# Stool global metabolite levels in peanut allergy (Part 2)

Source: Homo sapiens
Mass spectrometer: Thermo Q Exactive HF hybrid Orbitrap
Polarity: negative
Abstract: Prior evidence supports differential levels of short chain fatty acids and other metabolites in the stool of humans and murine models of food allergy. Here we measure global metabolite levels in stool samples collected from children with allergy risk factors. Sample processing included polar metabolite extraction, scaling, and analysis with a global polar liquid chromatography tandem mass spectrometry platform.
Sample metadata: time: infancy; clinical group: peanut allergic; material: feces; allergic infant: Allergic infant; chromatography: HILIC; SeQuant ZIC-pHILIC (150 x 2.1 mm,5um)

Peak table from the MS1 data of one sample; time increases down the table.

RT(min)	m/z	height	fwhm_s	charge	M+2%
8.88	193.0171	2.7e5	16	1	-
8.88	93.0335	2.1e5	43	-	-
8.88	133.0499	1.6e5	13	-	-
8.88	131.0899	1.1e5	16	-	-
8.88	196.1086	6.6e4	15	-	-
8.88	197.0812	6.5e4	37	-	-
8.88	127.0394	6.5e4	12	-	-
8.88	321.0996	5.3e4	22	-	-
8.88	166.9567	5.3e4	27	-	-
8.91	150.0553	1.9e5	14	2	-
8.91	100.0394	1.2e5	18	-	-
8.91	193.0969	1.0e5	12	2	-
8.91	171.0769	8.1e4	16	-	-
8.91	102.0550	6.9e4	16	-	-
8.91	273.0551	6.5e4	15	-	-
8.91	236.0771	5.8e4	19	-	-
8.91	458.1779	5.6e4	37	-	-
8.91	146.0818	5.4e4	21	-	-
8.91	291.0914	5.3e4	23	-	-
8.91	267.0721	4.4e4	22	-	-
8.93	162.0767	2.3e5	12	-	-
8.93	148.0430	1.6e5	10	-	-
8.93	204.0297	1.3e5	19	-	-
8.93	143.0403	9.4e4	11	-	-
8.93	387.2025	8.8e4	14	1	-
8.93	398.1303	8.8e4	31	1	-
8.93	176.0561	5.5e4	10	-	-
8.93	237.0615	5.4e4	18	-	-
8.95	163.0989	1.2e5	7	-	-
8.95	145.0501	9.4e4	39	-	-
8.95	300.0393	9.1e4	31	-	-
8.95	115.0393	8.0e4	23	-	-
8.95	242.0779	4.5e4	27	-	-
8.98	217.1077	2.1e5	14	-	-
8.98	128.0347	9.3e4	15	-	-
8.98	174.0400	4.8e4	17	-	-
9.00	237.0401	2.5e5	16	1	-
9.00	157.0250	9.9e4	13	-	-
9.00	90.0268	6.8e4	23	-	-
9.00	102.0552	5.1e4	22	-	-
